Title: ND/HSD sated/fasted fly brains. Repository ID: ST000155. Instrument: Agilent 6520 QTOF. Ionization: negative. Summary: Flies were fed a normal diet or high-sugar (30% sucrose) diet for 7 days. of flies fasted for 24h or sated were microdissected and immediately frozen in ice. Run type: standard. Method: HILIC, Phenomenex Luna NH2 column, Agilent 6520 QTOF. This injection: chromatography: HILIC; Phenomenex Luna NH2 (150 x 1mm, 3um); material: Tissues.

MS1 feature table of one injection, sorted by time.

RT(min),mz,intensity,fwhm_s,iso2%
0.17,209.067,7.9e2,56,-
0.21,235.178,7.5e2,6,-
0.22,270.879,1.2e3,9,-
0.22,275.106,5.3e2,6,-
0.22,150.939,4.8e2,7,-
0.24,233.044,6.8e2,9,-
0.27,396.863,7.5e2,82,-
0.27,194.908,6.5e2,8,-
0.31,270.882,1.0e3,9,-
0.36,435.082,8.3e2,15,-
0.36,271.086,5.4e2,10,-
0.36,1003.927,5.2e2,51,-
0.37,312.903,6.1e2,10,-
0.39,156.943,7.8e2,9,-
0.39,339.033,5.3e2,74,-
0.41,256.238,6.2e2,11,-
0.41,294.889,6.2e2,8,-
0.42,351.098,5.6e2,15,-
0.44,417.072,6.6e2,26,-
0.44,274.880,5.7e2,18,-
0.44,212.917,5.4e2,9,-
0.47,253.019,9.7e2,19,-
0.47,112.983,5.2e2,21,-
0.47,138.937,5.2e2,15,-
0.49,225.078,6.1e2,35,-
0.51,212.073,6.2e2,15,-
0.51,312.904,5.0e2,6,-
0.52,186.973,7.7e2,72,-
0.52,1010.024,6.1e2,22,-
0.56,998.015,4.9e2,47,-
0.56,827.987,4.7e2,30,-
0.57,312.987,5.6e2,25,-
0.59,211.063,5.9e2,15,-
0.59,272.885,5.6e2,11,-
0.61,150.937,6.3e2,14,-
0.61,881.015,4.8e2,7,-
0.62,235.180,6.7e2,20,-
0.62,337.898,5.6e2,23,-
0.64,135.972,5.3e2,9,-
0.64,196.904,5.2e2,18,-
0.69,249.025,1.3e3,5,-
0.69,1031.983,8.9e2,45,-
0.69,312.899,6.5e2,22,-
0.69,205.160,5.6e2,9,-
0.71,177.042,1.1e3,70,-
0.71,258.920,9.1e2,66,-
0.71,227.200,6.5e2,13,-
0.71,121.028,5.2e2,33,-
0.72,270.882,1.2e3,34,-
0.72,194.905,8.2e2,27,-
0.72,263.037,7.0e2,11,-
0.72,294.890,6.5e2,14,-
0.74,195.032,5.8e2,7,-
0.74,386.816,5.5e2,23,-
0.74,293.175,5.1e2,21,-
0.76,287.913,6.3e2,8,-
0.77,249.021,1.2e3,4,-
0.77,209.936,6.3e2,13,-
0.77,275.106,5.3e2,25,-
0.77,281.246,5.0e2,9,-
0.79,193.054,1.2e3,17,-
0.82,256.235,7.2e2,28,-
0.82,233.043,5.6e2,17,-
0.82,794.012,5.4e2,7,-
0.86,150.941,4.7e2,6,-
0.87,234.923,1.3e3,34,-
0.89,227.204,5.6e2,19,-
0.89,271.089,5.3e2,11,-
0.89,274.884,5.1e2,5,-
0.91,212.914,6.4e2,25,-
0.92,969.002,7.8e2,41,-
0.92,209.070,7.5e2,7,-
0.92,605.999,5.8e2,48,-
0.94,370.868,8.7e2,77,-
0.94,115.076,8.5e2,40,-
0.94,706.994,7.7e2,35,-
0.94,110.976,6.2e2,30,-
0.94,139.006,5.0e2,16,-
0.96,199.169,8.9e2,14,-
0.96,1031.978,7.7e2,41,-
0.97,272.880,6.2e2,15,-
0.97,274.879,5.6e2,17,-
1.01,275.109,5.3e2,5,-
1.02,338.895,5.7e2,16,-
1.02,174.056,4.9e2,9,-
1.04,209.933,7.5e2,17,-
1.04,474.843,5.1e2,28,-
1.06,129.093,6.9e2,17,-
1.07,249.022,1.3e3,9,-
1.07,194.903,8.7e2,21,-
1.07,261.057,8.4e2,65,-
1.07,354.853,6.1e2,9,-
1.09,253.021,8.6e2,12,-
1.09,294.886,5.5e2,29,-
1.09,233.049,5.2e2,10,-
1.09,312.904,5.1e2,33,-
1.09,150.938,4.8e2,6,-
1.12,209.068,8.0e2,29,-
1.12,1036.062,5.1e2,18,-
1.16,807.996,6.9e2,7,-
1.16,205.162,5.7e2,16,-
1.16,241.215,5.6e2,11,-
1.17,116.962,5.9e2,32,-
1.19,285.043,1.0e3,8,-
1.22,435.082,5.7e2,16,-
1.24,241.219,6.8e2,5,-
1.26,214.914,6.8e2,17,-
1.26,263.047,5.6e2,14,-
1.26,335.904,5.4e2,11,-
1.31,275.104,6.0e2,10,-
1.31,139.007,5.6e2,21,-
1.32,285.046,1.1e3,36,-
1.32,194.932,7.7e2,11,-
1.32,311.900,5.5e2,11,-
1.34,364.887,1.3e3,22,-
1.34,281.247,6.0e2,27,-
1.37,120.038,7.6e2,7,-
1.37,212.075,5.8e2,18,-
1.37,390.816,5.0e2,9,-
1.37,286.101,4.9e2,19,-
1.39,177.044,9.5e2,6,-
1.41,388.817,6.1e2,24,-
1.41,209.932,5.5e2,15,-
1.41,274.880,4.8e2,15,-
1.42,194.904,7.0e2,17,-
1.44,435.085,7.3e2,7,-
1.46,249.028,1.3e3,19,-
1.46,234.922,1.2e3,15,-
1.46,253.019,8.9e2,24,-
1.46,116.962,5.9e2,4,-
1.46,233.045,5.4e2,21,-
1.47,256.236,6.1e2,37,-
1.49,325.017,7.7e2,64,-
1.49,354.854,4.8e2,27,-
1.51,270.883,1.2e3,31,-
1.51,214.912,6.0e2,7,-
1.52,177.039,6.7e2,6,-
1.52,263.047,6.3e2,11,-
1.52,794.007,4.9e2,28,-
1.54,171.138,1.1e3,34,-
1.56,192.903,1.0e3,15,-
1.56,881.029,5.5e2,30,-
1.59,186.972,6.8e2,11,-
1.59,916.605,6.0e2,8,-
1.61,249.023,1.2e3,13,-
1.61,253.017,7.7e2,4,-
1.61,156.945,7.6e2,11,-
1.62,1017.979,6.3e2,32,-
1.62,388.814,5.9e2,24,-
1.64,601.526,1.1e3,9,-
1.64,572.495,6.4e2,7,-
1.64,156.949,4.9e2,9,-
1.66,535.523,1.2e3,6,-
1.66,651.602,8.9e2,13,-
1.66,591.582,6.8e2,8,-
1.66,655.420,6.6e2,11,-
1.66,915.599,5.9e2,35,-
1.66,629.553,5.6e2,8,-
1.67,115.076,7.8e2,16,-
1.67,727.991,6.0e2,19,-
1.67,112.985,5.4e2,22,-
1.69,372.302,1.2e3,6,-
1.69,205.159,8.9e2,9,-
1.69,120.037,5.8e2,7,-
1.69,121.027,5.4e2,12,-
1.69,281.248,5.2e2,11,-
1.71,1042.041,1.0e3,55,-
1.71,243.178,7.9e2,9,-
1.71,398.333,7.2e2,8,-
1.71,586.350,6.7e2,5,-
1.71,227.199,5.7e2,7,-
1.71,536.523,4.8e2,7,-
1.72,350.306,1.3e3,10,-
1.72,334.310,1.1e3,9,-
1.72,235.181,1.0e3,7,-
1.72,573.491,6.0e2,11,-
1.74,352.320,7.7e2,9,-
1.74,429.344,6.2e2,6,-
1.74,256.232,6.0e2,12,-
1.76,263.047,4.8e2,9,-
1.79,209.066,6.3e2,23,-
1.82,141.016,6.2e2,55,-
1.82,209.070,6.0e2,19,-
1.84,364.890,1.2e3,18,-
1.84,345.085,7.9e2,5,-
1.84,233.045,7.7e2,19,-
1.84,271.084,5.9e2,65,-
1.84,626.549,5.1e2,37,-
1.86,339.034,1.0e3,13,-
1.86,253.021,9.8e2,14,-
1.86,366.887,7.4e2,23,-
1.86,275.107,6.9e2,16,-
1.86,423.090,6.2e2,11,-
1.86,272.882,5.9e2,20,-
1.86,268.898,5.6e2,13,-
1.87,287.910,8.1e2,22,-
1.87,214.912,6.9e2,10,-
1.89,327.017,9.5e2,10,-
1.89,261.055,8.9e2,10,-
1.89,121.030,8.5e2,30,-
1.89,274.054,6.3e2,13,-
1.89,174.056,4.8e2,8,-
1.91,628.564,1.0e3,22,-
1.91,572.504,7.6e2,9,-
1.91,165.021,5.9e2,27,-
1.92,283.266,1.1e3,7,-
1.92,177.040,8.5e2,31,-
1.92,194.904,7.7e2,22,-
1.92,214.916,5.3e2,4,-
1.94,370.870,5.6e2,9,-
1.94,981.295,4.8e2,6,-
1.96,234.924,9.7e2,10,-
1.96,258.921,5.1e2,26,-
1.97,362.291,5.4e2,11,-
1.97,293.890,5.3e2,17,-
1.99,622.317,5.4e2,20,-
1.99,268.904,5.2e2,6,-
1.99,420.284,4.8e2,6,-
2.02,629.556,9.0e2,29,-
2.04,372.303,1.1e3,20,-
2.04,573.494,8.4e2,24,-
2.04,227.202,6.8e2,14,-
2.04,370.866,5.7e2,13,-
2.04,881.023,5.5e2,18,-
2.06,623.321,6.4e2,22,-
2.06,214.911,5.7e2,17,-
2.07,621.319,9.6e2,28,-
2.07,374.298,7.1e2,24,-
2.07,398.331,6.5e2,15,-
2.09,205.160,1.2e3,7,-
2.09,595.543,9.4e2,22,-
2.09,573.501,7.9e2,7,-
2.09,212.910,5.3e2,28,-
2.09,586.344,5.2e2,18,-
2.11,564.550,7.0e2,20,-
2.11,951.575,6.4e2,25,-
2.11,655.418,5.7e2,15,-
2.11,915.591,4.8e2,11,-
2.12,223.133,7.1e2,18,-
2.12,174.058,6.1e2,15,-
2.14,368.328,1.0e3,18,-
2.14,572.500,9.3e2,25,-
2.14,412.342,9.1e2,20,-
2.14,116.962,7.8e2,42,-
2.16,397.353,8.7e2,6,-
2.16,405.313,6.3e2,20,-
2.17,364.357,9.7e2,18,-
2.17,192.904,8.0e2,19,-
2.17,234.920,7.5e2,10,-
2.17,243.179,7.1e2,22,-
2.17,112.986,6.9e2,9,-
2.17,114.926,6.6e2,19,-
2.17,592.589,5.5e2,17,-
2.19,595.536,7.3e2,15,-
2.19,193.052,7.2e2,15,-
2.19,348.322,6.0e2,15,-
2.19,194.935,5.2e2,10,-
2.21,350.307,1.2e3,23,-
2.21,334.311,1.1e3,21,-
2.21,352.319,8.5e2,17,-
2.21,112.984,6.6e2,14,-
2.21,285.097,5.7e2,16,-
2.21,98.952,4.8e2,7,-
2.22,591.583,9.6e2,22,-
2.22,386.817,6.7e2,24,-
2.22,536.525,5.8e2,19,-
2.24,309.298,1.0e3,18,-
2.24,354.851,5.3e2,24,-
2.24,115.077,5.2e2,9,-
2.26,249.028,8.8e2,6,-
2.27,208.073,5.5e2,12,-
2.29,429.336,5.5e2,10,-
2.34,208.936,9.6e2,9,-
2.36,132.934,7.1e2,7,-
2.39,212.075,9.2e2,6,-
2.39,199.169,7.2e2,69,-
2.39,352.325,5.8e2,8,-
2.41,256.233,5.2e2,23,-
2.41,241.214,4.9e2,6,-
2.42,210.916,1.2e3,14,-
2.42,270.880,1.2e3,23,-
2.42,368.323,8.1e2,11,-
2.42,247.045,7.8e2,12,-
2.44,123.012,8.0e2,26,-
2.44,408.826,6.7e2,7,-
2.44,390.816,5.6e2,25,-
2.46,208.077,7.9e2,12,-
2.46,345.014,7.9e2,10,-
2.46,254.904,7.2e2,9,-
2.46,390.964,6.0e2,10,-
2.47,196.904,6.2e2,6,-
2.47,246.939,5.6e2,7,-
2.47,372.865,5.4e2,7,-
2.47,866.997,5.2e2,7,-
2.47,138.935,4.7e2,10,-
2.49,940.000,1.3e3,14,-
2.49,261.061,1.1e3,17,-
2.49,1010.028,9.7e2,16,-
2.49,430.833,9.4e2,11,-
2.49,827.986,8.1e2,20,-
2.49,896.021,7.9e2,17,-
2.49,605.996,6.7e2,20,-
2.51,998.017,1.1e3,21,-
2.51,794.003,1.1e3,9,-
2.51,855.971,9.6e2,15,-
2.51,867.007,9.1e2,9,-
2.51,1008.028,9.0e2,16,-
2.51,312.986,8.3e2,7,-
2.51,1036.058,7.1e2,12,-
2.51,312.897,6.9e2,8,-
2.51,314.874,5.3e2,8,-
2.51,693.986,4.9e2,14,-
2.52,412.823,1.2e3,12,-
2.52,258.919,7.8e2,18,-
2.52,404.978,6.4e2,9,-
2.52,490.800,5.8e2,7,-
2.52,227.201,5.3e2,6,-
2.52,330.996,5.3e2,9,-
2.54,311.201,1.1e3,9,-
2.56,963.001,1.1e3,16,-
2.56,274.882,1.0e3,9,-
2.56,137.936,7.1e2,11,-
2.56,581.956,6.7e2,15,-
2.56,728.996,6.0e2,7,-
2.56,1003.928,5.5e2,21,-
2.56,984.997,4.7e2,31,-
2.57,994.029,8.6e2,15,-
2.57,281.246,7.3e2,19,-
2.57,463.277,5.0e2,6,-
2.59,161.027,1.1e3,13,-
2.59,271.158,8.7e2,5,-
2.59,855.981,8.2e2,22,-
2.59,706.995,7.0e2,27,-
2.59,437.268,6.4e2,5,-
2.59,1078.122,5.1e2,17,-
2.61,112.985,8.4e2,9,-
2.61,212.075,8.0e2,4,-
2.61,461.312,6.8e2,8,-
2.61,129.091,6.0e2,43,-
2.61,330.300,4.9e2,9,-
2.62,866.009,9.4e2,22,-
2.62,302.268,6.9e2,4,-
2.62,1036.042,4.8e2,14,-
2.64,333.131,7.2e2,7,-
2.66,881.021,4.7e2,25,-
2.67,116.965,4.9e2,10,-
2.69,152.929,6.6e2,8,-
2.69,177.038,5.0e2,5,-
2.69,305.078,4.7e2,4,-
2.71,235.179,1.1e3,9,-
2.76,426.356,6.2e2,15,-
2.81,194.903,8.4e2,7,-
2.81,706.992,7.5e2,55,-
2.81,881.015,5.5e2,10,-
2.81,908.060,5.2e2,10,-
2.82,194.906,1.0e3,17,-
2.82,194.938,7.7e2,12,-
2.82,366.883,5.5e2,15,-
2.84,177.039,6.9e2,11,-
2.84,141.014,5.9e2,15,-
2.86,258.919,6.2e2,14,-
2.87,208.074,1.2e3,5,-
2.87,171.138,1.2e3,70,-
2.87,192.903,1.0e3,42,-
2.87,150.936,7.8e2,9,-
2.87,263.042,5.7e2,11,-
2.87,241.217,5.5e2,8,-
2.87,209.934,4.8e2,15,-
2.89,233.923,1.2e3,18,-
2.89,114.925,6.9e2,57,-
2.89,112.987,5.8e2,7,-
2.89,354.856,5.2e2,12,-
2.91,258.922,6.6e2,14,-
2.91,212.075,6.5e2,34,-
2.91,255.087,6.1e2,24,-
2.91,225.081,5.0e2,11,-
2.92,605.994,4.7e2,11,-
2.94,287.909,6.0e2,18,-
2.94,325.021,5.0e2,11,-
2.94,827.982,4.8e2,8,-
2.97,305.082,1.0e3,8,-
3.01,235.180,6.5e2,13,-
3.02,156.945,9.8e2,37,-
3.04,473.309,6.4e2,7,-
3.04,214.911,5.9e2,30,-
3.04,370.868,5.7e2,20,-
3.06,234.923,1.1e3,54,-
3.06,156.947,1.1e3,11,-
3.06,194.933,5.5e2,6,-
3.09,253.021,7.4e2,20,-
3.09,112.984,6.9e2,9,-
3.09,284.267,6.8e2,18,-
3.09,606.000,5.9e2,14,-
3.11,256.235,6.5e2,9,-
3.14,881.026,4.8e2,22,-
3.17,491.343,4.8e2,6,-
3.21,310.900,1.1e3,7,-
3.21,261.057,9.3e2,15,-
3.21,120.037,8.1e2,8,-
3.21,194.938,6.3e2,14,-
